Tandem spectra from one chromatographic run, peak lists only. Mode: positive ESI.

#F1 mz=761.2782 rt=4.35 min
598.745 | 100.0
715.750 | 98.6
285.115 | 89.1
288.150 | 89.1
156.084 | 86.3
681.691 | 86.3
318.104 | 84.9
706.362 | 84.9
490.152 | 83.5
240.193 | 82.2
492.157 | 82.2
335.187 | 80.8
367.172 | 80.8
439.194 | 80.8

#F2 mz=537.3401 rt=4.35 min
189.133 | 100.0
537.334 | 88.5
375.194 | 77.0
137.054 | 74.7
341.098 | 74.7
114.946 | 72.4
349.208 | 72.4
430.130 | 72.4
521.318 | 72.4
198.113 | 70.1
195.061 | 69.0
479.189 | 64.4
293.149 | 63.2
389.125 | 63.2

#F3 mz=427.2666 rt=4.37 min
427.264 | 100.0
425.255 | 88.2
95.052 | 52.2
109.064 | 51.5
425.323 | 48.5
238.157 | 46.3
188.048 | 45.6
179.130 | 43.4
367.210 | 43.4
193.084 | 41.2
297.179 | 39.7
391.260 | 39.0
93.066 | 38.2
229.121 | 38.2

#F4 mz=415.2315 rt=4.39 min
171.101 | 100.0
227.129 | 85.7
97.098 | 75.0
415.232 | 74.1
98.060 | 73.2
413.201 | 66.9
123.082 | 64.3
400.252 | 62.5
180.105 | 58.9
153.087 | 57.1
385.180 | 56.2
385.215 | 54.4
154.024 | 51.8
274.240 | 50.9

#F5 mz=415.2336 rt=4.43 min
415.239 | 100.0
114.093 | 54.5
365.235 | 45.5
342.204 | 44.2
121.063 | 43.6
257.137 | 42.9
169.088 | 41.7
395.205 | 41.0
244.189 | 39.7
397.215 | 39.7
159.116 | 39.1
181.080 | 39.1
171.107 | 37.8
262.063 | 37.8

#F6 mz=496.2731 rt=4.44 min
111.045 | 100.0
262.118 | 100.0
217.105 | 97.4
345.192 | 92.2
99.043 | 90.8
101.060 | 89.5
313.219 | 86.9
129.052 | 82.9
261.111 | 82.9
291.117 | 82.9
135.049 | 81.6
197.083 | 81.6
316.670 | 81.6
135.079 | 79.0

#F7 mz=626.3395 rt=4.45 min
626.337 | 100.0
312.158 | 54.2
251.163 | 52.6
193.910 | 51.1
445.293 | 47.4
623.325 | 45.9
623.380 | 45.1
263.929 | 44.4
356.017 | 44.4
492.659 | 44.4
165.061 | 42.1
328.134 | 42.1
331.188 | 41.4
433.206 | 41.4

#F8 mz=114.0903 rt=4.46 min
114.092 | 100.0
114.063 | 9.3

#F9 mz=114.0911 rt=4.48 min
114.091 | 100.0
114.118 | 22.4

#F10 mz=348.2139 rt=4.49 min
331.188 | 100.0
187.111 | 42.5
195.142 | 42.0
137.099 | 33.8
210.899 | 33.8
327.069 | 30.9
131.081 | 30.0
307.124 | 30.0
249.191 | 29.0
348.209 | 29.0
107.084 | 27.5
177.087 | 27.5
269.187 | 27.5
255.190 | 27.1

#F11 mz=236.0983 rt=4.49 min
218.108 | 100.0
83.085 | 52.8
236.100 | 52.8
215.088 | 50.9
189.039 | 48.1
119.081 | 46.3
109.068 | 45.4
121.098 | 45.4
148.027 | 45.4
127.106 | 41.7
178.115 | 38.9
227.061 | 38.9
113.061 | 32.4
217.113 | 28.7

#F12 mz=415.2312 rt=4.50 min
415.230 | 100.0
237.118 | 61.4
404.807 | 53.6
413.719 | 53.6
397.222 | 52.0
125.101 | 50.4
155.159 | 50.4
183.114 | 49.6
325.109 | 45.7
251.097 | 44.9
303.092 | 44.9
342.248 | 44.9
381.256 | 44.9
177.090 | 43.3

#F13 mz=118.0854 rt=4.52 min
118.086 | 100.0
118.141 | 2.2

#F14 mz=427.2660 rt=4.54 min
209.153 | 100.0
177.127 | 87.3
181.118 | 86.0
425.219 | 84.8
257.188 | 83.5
405.231 | 78.5
217.122 | 74.7
409.299 | 74.7
411.288 | 74.7
279.034 | 73.4
291.107 | 73.4
413.250 | 72.1
377.285 | 69.6
163.105 | 68.3

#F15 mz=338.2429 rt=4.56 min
156.079 | 100.0
159.043 | 74.2
100.049 | 57.5
195.098 | 55.8
304.975 | 50.0
307.197 | 48.3
230.145 | 46.7
169.100 | 44.2
289.190 | 44.2
321.150 | 44.2
243.097 | 43.3
287.179 | 42.5
229.141 | 40.8
336.137 | 40.8

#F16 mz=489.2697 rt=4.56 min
283.156 | 100.0
227.129 | 95.2
471.266 | 62.1
199.133 | 58.9
210.126 | 54.8
365.227 | 52.4
135.118 | 51.6
453.252 | 49.2
301.169 | 48.4
149.096 | 47.6
247.131 | 46.0
335.188 | 46.0
471.215 | 46.0
163.121 | 44.4

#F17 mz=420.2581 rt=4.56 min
401.246 | 100.0
189.069 | 85.9
403.227 | 82.6
367.248 | 81.5
387.244 | 81.5
240.115 | 79.3
184.089 | 74.0
125.097 | 69.6
273.168 | 68.5
215.062 | 66.3
139.115 | 64.1
164.143 | 64.1
301.133 | 62.0
227.739 | 60.9

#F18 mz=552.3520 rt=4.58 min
552.351 | 100.0
290.208 | 47.9
435.261 | 39.9
373.223 | 38.3
550.310 | 37.8
391.212 | 37.2
532.318 | 36.2
120.051 | 32.4
165.082 | 31.9
439.277 | 31.9
469.133 | 31.4
167.113 | 30.9
315.168 | 30.3
143.082 | 29.8

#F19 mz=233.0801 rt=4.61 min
233.079 | 100.0
217.107 | 76.2
199.116 | 59.0
161.038 | 58.2
199.147 | 52.4
101.064 | 50.0
155.080 | 50.0
199.169 | 47.5
111.041 | 46.7
199.097 | 38.5
148.063 | 33.6
162.999 | 25.4
136.919 | 19.7
145.813 | 4.9

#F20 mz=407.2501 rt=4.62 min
407.251 | 100.0
389.239 | 17.6
371.253 | 16.0
125.092 | 15.1
405.262 | 14.0
297.162 | 12.2
301.185 | 11.7
387.221 | 11.7
137.099 | 11.5
281.197 | 10.8
373.189 | 10.8
400.714 | 10.4
369.237 | 10.2
139.048 | 9.9

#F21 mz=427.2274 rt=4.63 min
427.229 | 100.0
425.252 | 45.5
118.090 | 44.9
155.075 | 44.9
299.146 | 44.2
201.158 | 43.6
181.123 | 41.7
99.079 | 41.0
399.736 | 41.0
249.157 | 39.7
97.063 | 37.8
411.254 | 37.8
125.099 | 37.2
382.202 | 37.2

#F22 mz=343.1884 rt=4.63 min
163.076 | 100.0
291.197 | 82.5
105.039 | 66.7
147.114 | 51.7
267.095 | 50.8
81.068 | 50.0
177.151 | 48.3
293.211 | 46.7
327.222 | 46.7
155.082 | 45.8
327.156 | 45.8
167.098 | 45.0
203.128 | 42.5
206.094 | 42.5

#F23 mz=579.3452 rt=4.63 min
579.347 | 100.0
173.079 | 69.4
563.355 | 67.6
188.056 | 63.9
327.109 | 63.9
265.087 | 61.1
330.111 | 60.2
163.078 | 57.4
577.320 | 57.4
156.106 | 56.5
281.144 | 53.7
219.134 | 52.8
239.165 | 52.8
340.221 | 52.8

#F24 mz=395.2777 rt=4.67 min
232.169 | 100.0
393.262 | 92.1
121.101 | 74.5
221.160 | 70.6
133.074 | 65.7
321.235 | 64.7
362.203 | 60.8
171.120 | 58.8
183.101 | 57.9
209.147 | 56.9
208.145 | 55.9
213.075 | 55.9
195.114 | 54.9
203.145 | 54.9

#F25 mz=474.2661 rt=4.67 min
439.239 | 100.0
375.184 | 62.9
228.153 | 53.0
250.096 | 51.5
472.310 | 48.5
235.087 | 45.5
301.216 | 45.5
253.145 | 43.2
311.158 | 43.2
99.081 | 40.9
347.183 | 40.9
355.143 | 40.9
105.057 | 39.4
227.132 | 39.4

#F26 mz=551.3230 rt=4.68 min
327.188 | 100.0
493.273 | 72.2
308.179 | 70.9
491.252 | 70.9
549.251 | 69.6
533.332 | 67.1
143.105 | 64.6
319.176 | 63.3
241.930 | 62.0
149.100 | 60.7
233.171 | 60.7
287.108 | 60.7
465.232 | 60.7
549.410 | 59.5

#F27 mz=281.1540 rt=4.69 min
211.076 | 100.0
133.064 | 89.9
199.080 | 74.2
147.083 | 70.8
239.091 | 69.7
202.013 | 68.5
180.826 | 61.8
188.146 | 61.8
193.070 | 57.3
149.054 | 53.9
197.051 | 52.8
109.097 | 50.6
187.114 | 50.6
223.100 | 50.6

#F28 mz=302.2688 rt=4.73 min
266.244 | 100.0
267.255 | 60.5
173.131 | 58.8
105.070 | 56.3
139.110 | 53.8
237.204 | 52.1
183.169 | 49.6
286.264 | 48.7
150.063 | 47.1
284.250 | 46.2
113.055 | 40.3
200.198 | 40.3
236.238 | 40.3
95.081 | 38.6

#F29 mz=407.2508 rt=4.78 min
407.252 | 100.0
139.052 | 67.7
327.092 | 40.4
252.207 | 36.2
126.095 | 30.2
401.669 | 29.4
239.131 | 25.5
101.055 | 25.1
398.211 | 25.1
404.671 | 25.1
135.116 | 24.7
113.059 | 23.8
174.090 | 23.8
289.167 | 23.4

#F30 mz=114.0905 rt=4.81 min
114.093 | 100.0
92.043 | 24.4

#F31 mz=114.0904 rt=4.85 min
114.089 | 100.0
100.451 | 13.8
101.524 | 13.2

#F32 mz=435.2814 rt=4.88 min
435.284 | 100.0
139.049 | 35.3
328.956 | 25.9
140.054 | 25.5
121.099 | 24.5
139.082 | 24.1
225.112 | 22.0
399.311 | 22.0
121.037 | 21.7
400.237 | 21.3
198.094 | 21.0
247.153 | 20.6
211.084 | 20.3
271.166 | 19.6

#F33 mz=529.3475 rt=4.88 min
529.344 | 100.0
247.086 | 67.7
478.327 | 61.5
227.127 | 54.6
262.176 | 54.6
135.083 | 51.6
398.175 | 51.6
151.081 | 49.2
97.028 | 48.5
254.178 | 46.9
205.119 | 46.1
271.154 | 46.1
432.235 | 46.1
474.328 | 43.8

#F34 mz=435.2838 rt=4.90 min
435.284 | 100.0
139.050 | 27.2
366.236 | 20.9
107.086 | 18.0
279.191 | 17.6
135.081 | 16.3
249.145 | 16.3
181.046 | 15.1
140.054 | 14.7
357.203 | 14.5
109.091 | 14.0
433.294 | 14.0
426.279 | 13.6
145.103 | 12.9

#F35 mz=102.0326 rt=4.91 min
79.021 | 100.0
88.021 | 62.9
97.028 | 50.9

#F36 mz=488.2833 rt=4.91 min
227.127 | 100.0
137.099 | 57.2
471.328 | 55.9
173.115 | 54.5
163.112 | 49.7
486.747 | 47.6
457.227 | 45.5
103.074 | 44.8
111.079 | 42.7
215.144 | 42.7
169.152 | 42.1
319.158 | 42.1
416.283 | 41.4
181.121 | 40.7

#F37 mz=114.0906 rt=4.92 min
114.092 | 100.0
96.287 | 17.2

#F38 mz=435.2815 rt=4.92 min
435.280 | 100.0
139.048 | 41.7
173.118 | 32.6
408.262 | 23.2
123.117 | 22.1
294.277 | 18.7
143.106 | 18.4
162.094 | 18.4
218.143 | 18.4
333.199 | 16.7
269.112 | 16.1
184.073 | 15.6
366.921 | 15.3
424.713 | 15.0

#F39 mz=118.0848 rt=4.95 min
118.085 | 100.0
95.246 | 15.5
91.946 | 13.3

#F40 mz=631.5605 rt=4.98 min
316.285 | 100.0
280.263 | 55.2
250.247 | 43.6
338.256 | 29.4
339.284 | 29.0
199.035 | 27.4
333.191 | 27.4
163.151 | 27.0
369.197 | 25.4
238.301 | 25.0
417.187 | 24.2
253.174 | 23.4
137.068 | 22.6
189.121 | 22.6

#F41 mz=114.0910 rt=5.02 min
114.092 | 100.0
86.693 | 18.9

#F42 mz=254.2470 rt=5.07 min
254.245 | 100.0
163.114 | 80.0
135.116 | 68.9
227.128 | 51.9
145.103 | 51.1
105.034 | 50.4
191.111 | 41.5
163.074 | 40.7
236.233 | 37.8
209.110 | 37.0
239.144 | 34.8
177.164 | 32.6
181.131 | 32.6
122.063 | 31.1

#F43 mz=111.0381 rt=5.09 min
79.018 | 100.0
99.014 | 58.0
97.028 | 53.4
88.020 | 50.4
87.001 | 49.6

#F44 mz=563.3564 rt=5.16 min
143.103 | 100.0
563.351 | 90.3
143.077 | 81.5
286.839 | 68.0
109.079 | 64.1
139.068 | 63.1
503.191 | 62.2
99.047 | 61.2
117.072 | 56.3
257.115 | 56.3
265.226 | 56.3
435.797 | 56.3
526.341 | 56.3
179.069 | 55.3

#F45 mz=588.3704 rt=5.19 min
227.125 | 100.0
402.217 | 63.3
401.212 | 52.0
397.236 | 45.8
571.329 | 45.8
397.208 | 44.1
415.226 | 41.8
95.052 | 39.6
572.302 | 39.6
139.056 | 37.8
256.882 | 37.8
319.037 | 37.8
189.107 | 37.3
141.129 | 36.7

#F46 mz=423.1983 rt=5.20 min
423.204 | 100.0
301.227 | 48.0
293.231 | 36.9
304.846 | 36.9
159.141 | 36.3
180.087 | 34.6
206.105 | 33.0
266.198 | 30.2
388.218 | 28.5
140.066 | 27.4
390.470 | 26.8
261.105 | 25.7
382.206 | 25.7
391.212 | 25.1

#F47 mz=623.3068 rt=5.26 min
623.301 | 100.0
319.197 | 92.3
248.220 | 79.1
395.222 | 74.7
379.215 | 73.6
327.149 | 72.5
381.262 | 68.1
123.075 | 67.0
175.109 | 67.0
261.147 | 64.8
584.308 | 64.8
572.380 | 63.7
227.124 | 62.6
470.206 | 62.6

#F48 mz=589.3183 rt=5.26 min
555.349 | 100.0
455.265 | 89.8
587.315 | 70.4
399.237 | 67.6
125.095 | 65.7
211.136 | 62.9
312.186 | 62.9
416.453 | 62.1
228.135 | 60.2
187.093 | 58.3
419.229 | 58.3
337.155 | 56.5
365.221 | 56.5
487.713 | 55.6

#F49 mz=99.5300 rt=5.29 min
97.026 | 100.0
88.022 | 35.4

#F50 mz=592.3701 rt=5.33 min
227.124 | 100.0
388.246 | 78.4
245.145 | 54.5
136.130 | 53.7
557.367 | 53.7
194.174 | 50.0
293.214 | 47.0
349.205 | 47.0
125.095 | 46.3
171.109 | 46.3
193.172 | 45.5
539.382 | 45.5
97.100 | 44.8
268.269 | 44.0

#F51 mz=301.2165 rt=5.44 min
199.155 | 100.0
247.049 | 85.8
258.135 | 85.8
139.117 | 84.3
197.124 | 84.3
229.163 | 84.3
283.167 | 84.3
161.132 | 82.9
217.055 | 80.0
255.206 | 78.6
282.215 | 78.6
135.132 | 77.2
284.209 | 77.2
89.054 | 71.4

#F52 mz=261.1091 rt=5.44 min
261.105 | 100.0
205.073 | 44.9
200.093 | 42.5
147.114 | 38.3
154.054 | 36.5
220.900 | 34.1
133.060 | 27.0
185.156 | 24.5
243.119 | 24.0
244.205 | 22.8
254.257 | 16.2
249.970 | 10.8
253.133 | 10.2

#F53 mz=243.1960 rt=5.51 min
226.178 | 100.0
225.208 | 81.0
107.078 | 52.4

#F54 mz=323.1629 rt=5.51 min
161.059 | 100.0
113.099 | 91.4
207.075 | 90.0
147.121 | 88.6
321.200 | 82.8
306.139 | 80.0
207.140 | 74.3
259.085 | 71.4
176.084 | 67.1
290.213 | 65.7
293.129 | 65.7
308.285 | 64.3
227.097 | 62.8
276.233 | 62.8

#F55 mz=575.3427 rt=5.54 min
337.102 | 100.0
227.131 | 62.3
195.150 | 48.1
517.254 | 41.5
93.074 | 41.0
160.126 | 39.9
198.147 | 37.2
300.151 | 37.2
559.055 | 36.1
387.177 | 34.4
537.311 | 34.4
461.244 | 33.9
418.329 | 33.3
488.213 | 33.3

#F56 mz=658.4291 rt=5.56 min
344.315 | 100.0
308.294 | 87.9
345.318 | 63.0
655.355 | 43.4
339.109 | 41.0
337.104 | 29.3
570.393 | 29.3
315.123 | 26.5
249.144 | 25.3
306.289 | 24.9
309.299 | 23.3
86.056 | 22.9
239.125 | 22.9
326.303 | 22.5

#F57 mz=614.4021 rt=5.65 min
282.278 | 100.0
300.290 | 54.0
283.277 | 41.6
301.294 | 30.4
175.059 | 15.9
149.059 | 13.5
337.100 | 13.3
282.336 | 12.9
581.346 | 12.8
187.071 | 12.2
264.268 | 12.2
163.110 | 11.4
210.083 | 11.4
265.249 | 11.4

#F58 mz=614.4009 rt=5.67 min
282.278 | 100.0
300.292 | 87.5
283.284 | 37.4
385.219 | 18.7
283.235 | 17.1
301.289 | 16.6
177.164 | 16.1
259.178 | 15.8
190.137 | 15.6
265.262 | 15.6
125.057 | 15.3
303.211 | 15.3
355.222 | 15.1
273.191 | 14.8

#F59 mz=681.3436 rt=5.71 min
337.103 | 100.0
329.205 | 55.7
411.232 | 51.7
253.050 | 48.3
277.228 | 47.7
263.907 | 45.6
305.173 | 45.0
255.167 | 44.3
664.414 | 44.3
124.081 | 42.3
660.816 | 40.9
149.091 | 38.9
176.113 | 36.9
411.301 | 36.9

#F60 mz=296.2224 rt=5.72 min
167.068 | 100.0
149.062 | 49.6
280.232 | 46.7
276.993 | 44.5
259.213 | 43.1
227.178 | 38.0
251.983 | 38.0
213.104 | 35.8
223.130 | 34.3
107.051 | 33.6
294.141 | 33.6
296.224 | 32.8
179.114 | 32.1
249.229 | 31.4

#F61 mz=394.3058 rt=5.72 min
198.082 | 100.0
181.107 | 94.7
156.126 | 92.1
203.190 | 86.9
165.076 | 85.5
156.073 | 82.9
394.311 | 82.9
271.158 | 81.6
199.063 | 79.0
392.253 | 79.0
232.940 | 72.4
238.077 | 72.4
239.125 | 72.4
384.163 | 69.7

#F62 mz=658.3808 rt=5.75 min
344.134 | 100.0
343.231 | 86.7
339.254 | 69.0
229.040 | 63.7
431.297 | 62.8
249.176 | 57.5
435.228 | 57.5
527.326 | 56.6
345.221 | 55.8
364.252 | 54.9
343.151 | 53.1
606.415 | 53.1
446.128 | 52.2
206.951 | 51.3

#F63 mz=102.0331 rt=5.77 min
79.016 | 100.0
88.023 | 98.6
97.030 | 81.1

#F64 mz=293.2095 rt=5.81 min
293.208 | 100.0
274.122 | 23.3
165.094 | 19.3
238.219 | 19.3
181.121 | 18.7
152.113 | 18.2
201.090 | 17.9
275.222 | 16.1
164.112 | 15.0
95.079 | 14.7
150.097 | 14.1
151.110 | 14.1
215.182 | 13.5
235.105 | 13.5

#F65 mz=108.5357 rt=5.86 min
98.512 | 100.0
97.024 | 51.2
98.974 | 10.6
98.561 | 6.5

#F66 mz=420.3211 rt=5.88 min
420.317 | 100.0
110.067 | 89.7
156.076 | 84.3
215.185 | 43.4
260.190 | 38.0
311.080 | 37.4
325.170 | 36.1
157.069 | 31.9
301.917 | 31.9
373.181 | 31.9
201.118 | 30.7
343.194 | 30.7
119.086 | 30.1
415.176 | 29.5

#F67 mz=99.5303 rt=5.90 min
90.528 | 100.0
79.522 | 58.3
86.004 | 7.1

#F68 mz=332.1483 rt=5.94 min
149.057 | 100.0
310.156 | 72.8
215.077 | 67.0
315.211 | 66.0
314.082 | 64.1
245.110 | 63.1
171.016 | 61.2
195.050 | 58.2
150.058 | 53.4
147.971 | 51.4
195.139 | 49.5
145.096 | 48.6
147.076 | 48.6
231.063 | 48.6

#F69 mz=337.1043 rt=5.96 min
293.190 | 100.0
318.207 | 91.4
255.218 | 88.6
191.108 | 80.0
161.133 | 78.6
133.085 | 77.2
96.123 | 75.7
335.171 | 75.7
153.091 | 74.3
179.106 | 74.3
319.140 | 74.3
160.118 | 68.5
289.214 | 68.5
215.170 | 67.1

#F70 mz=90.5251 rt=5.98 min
88.020 | 100.0
79.017 | 69.5
84.882 | 35.9

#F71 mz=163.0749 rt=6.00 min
163.073 | 100.0
105.031 | 77.4
105.049 | 50.0
137.973 | 43.8
107.082 | 32.2
124.041 | 16.4
158.067 | 4.1

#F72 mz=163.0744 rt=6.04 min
143.996 | 100.0
163.073 | 99.1
105.034 | 90.1
128.065 | 41.4
118.968 | 38.7

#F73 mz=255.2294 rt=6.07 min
159.116 | 100.0
149.131 | 75.4
198.136 | 55.5
157.121 | 49.1
122.107 | 48.2
113.057 | 45.5
219.207 | 45.5
237.222 | 45.5
239.198 | 44.6
81.068 | 41.8
153.125 | 41.8
171.175 | 41.8
195.217 | 40.9
125.055 | 39.1

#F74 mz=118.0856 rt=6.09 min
118.085 | 100.0
88.680 | 1.5

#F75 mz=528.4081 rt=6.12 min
528.408 | 100.0
511.386 | 56.9
143.103 | 56.4
89.060 | 55.0
454.243 | 34.0
137.096 | 31.1
423.333 | 31.1
177.130 | 30.6
133.084 | 29.2
157.094 | 28.7
351.239 | 28.7
445.012 | 28.7
153.091 | 27.3
271.096 | 26.8

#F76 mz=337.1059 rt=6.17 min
337.104 | 100.0
321.268 | 39.3
319.165 | 38.0
315.214 | 36.8
306.188 | 36.2
255.212 | 35.0
85.067 | 34.4
106.852 | 34.4
317.204 | 31.9
257.957 | 31.3
283.148 | 31.3
207.168 | 28.8
335.110 | 27.6
189.047 | 27.0

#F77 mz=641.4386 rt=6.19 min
281.190 | 100.0
624.430 | 48.5
215.147 | 41.9
288.143 | 40.1
365.142 | 40.1
423.251 | 40.1
97.057 | 37.7
269.142 | 36.5
418.284 | 36.5
297.261 | 35.9
257.070 | 35.3
579.019 | 35.3
427.314 | 34.7
118.081 | 34.1

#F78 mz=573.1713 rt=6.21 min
573.173 | 100.0
233.080 | 25.9
227.131 | 19.1
221.157 | 11.4
503.105 | 9.6
218.031 | 9.3
441.859 | 9.1
149.057 | 8.9
215.088 | 8.9
299.232 | 8.9
319.151 | 8.9
554.374 | 8.8
357.165 | 8.3
523.166 | 8.2

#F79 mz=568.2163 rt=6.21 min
149.060 | 100.0
193.087 | 36.0
341.100 | 34.3
369.132 | 23.9
150.066 | 18.4
271.701 | 17.6
545.233 | 17.3
140.070 | 15.8
275.239 | 14.7
434.316 | 14.1
219.172 | 13.8
549.335 | 13.8
105.033 | 13.5
353.201 | 13.5

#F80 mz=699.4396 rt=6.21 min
699.441 | 100.0
664.449 | 43.0
229.157 | 41.2
511.339 | 41.2
153.125 | 40.6
163.070 | 38.2
335.176 | 37.0
494.315 | 35.8
220.926 | 35.2
251.163 | 34.5
119.085 | 33.9
212.125 | 33.9
365.139 | 33.9
697.305 | 33.9

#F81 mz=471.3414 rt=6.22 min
257.232 | 100.0
163.115 | 81.1
187.155 | 78.9
343.260 | 77.8
469.260 | 74.5
191.182 | 73.4
245.094 | 71.1
85.065 | 68.9
140.066 | 68.9
454.311 | 68.9
289.160 | 67.8
102.057 | 66.7
211.208 | 64.4
217.195 | 63.4

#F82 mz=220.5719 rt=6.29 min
209.062 | 100.0
215.023 | 93.7
105.034 | 73.2
197.012 | 45.5
161.101 | 31.8
115.100 | 28.6
121.066 | 27.7
218.068 | 26.8
178.998 | 25.5
198.010 | 25.5
151.078 | 22.3
106.036 | 21.8
194.088 | 21.8
163.067 | 20.9

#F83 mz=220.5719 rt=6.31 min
105.033 | 100.0
209.066 | 95.6
218.072 | 49.8
197.016 | 41.8
215.017 | 35.4
160.991 | 26.3
162.097 | 24.3
196.954 | 18.7
106.035 | 16.7
198.007 | 16.3
202.022 | 15.9
217.184 | 15.9
217.773 | 15.5
111.994 | 14.7

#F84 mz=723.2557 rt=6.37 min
381.111 | 100.0
382.112 | 35.9
365.135 | 17.0
381.170 | 14.8
670.335 | 14.8
184.810 | 14.3
511.334 | 14.3
245.130 | 14.1
569.263 | 13.9
639.356 | 13.0
168.107 | 12.7
199.099 | 12.7
387.161 | 12.0
411.248 | 12.0

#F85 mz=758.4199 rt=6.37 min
399.251 | 100.0
299.160 | 41.8
365.136 | 40.2
421.245 | 39.8
321.138 | 31.3
483.271 | 28.1
199.078 | 25.7
417.228 | 25.3
703.485 | 25.3
363.304 | 24.9
223.169 | 24.5
325.274 | 24.1
229.138 | 23.3
681.405 | 23.3

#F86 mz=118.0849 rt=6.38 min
118.085 | 100.0
107.847 | 18.5
113.966 | 13.1
83.795 | 6.5

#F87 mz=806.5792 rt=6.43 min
806.590 | 100.0
496.319 | 66.1
289.187 | 64.4
365.137 | 62.6
149.127 | 60.9
247.090 | 57.4
479.302 | 57.4
399.179 | 56.5
217.157 | 54.8
335.117 | 52.2
133.088 | 51.3
353.127 | 51.3
230.163 | 50.4
588.254 | 50.4

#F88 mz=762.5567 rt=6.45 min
89.058 | 100.0
227.120 | 57.9
87.042 | 57.0
423.321 | 57.0
759.380 | 56.2
532.377 | 53.5
664.495 | 53.5
321.143 | 50.9
415.253 | 50.9
105.065 | 49.1
744.296 | 49.1
133.083 | 47.4
450.826 | 47.4
365.125 | 46.5

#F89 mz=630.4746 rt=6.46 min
303.235 | 100.0
173.118 | 84.6
613.444 | 65.9
335.118 | 62.6
344.156 | 56.1
196.145 | 54.5
475.328 | 52.0
201.152 | 50.4
613.355 | 50.4
103.038 | 49.6
293.210 | 49.6
475.094 | 49.6
614.461 | 49.6
393.260 | 48.8

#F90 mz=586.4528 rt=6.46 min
586.455 | 100.0
584.355 | 48.3
133.086 | 44.4
307.229 | 40.5
301.147 | 38.5
201.107 | 37.1
266.185 | 36.1
533.208 | 34.6
383.244 | 32.7
583.414 | 30.2
113.130 | 29.8
241.139 | 29.8
365.133 | 29.8
125.033 | 29.3

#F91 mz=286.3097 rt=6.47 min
286.310 | 100.0
114.091 | 39.8
205.173 | 23.5
121.101 | 19.9
217.201 | 19.2
253.215 | 19.2
143.103 | 18.5
107.082 | 17.0
95.083 | 16.7
235.206 | 16.7
251.198 | 16.7
239.201 | 15.6
275.153 | 14.9
149.137 | 13.4

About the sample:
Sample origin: Homo sapiens
Acquired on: maXis
Study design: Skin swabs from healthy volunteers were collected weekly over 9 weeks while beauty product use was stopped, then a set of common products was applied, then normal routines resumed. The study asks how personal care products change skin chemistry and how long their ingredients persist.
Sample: method: C18 positive ESI, maXis Q-TOF; treatment: personal products resumed; material: skin swab, Foot; clinical group: healthy; time: week 8
Data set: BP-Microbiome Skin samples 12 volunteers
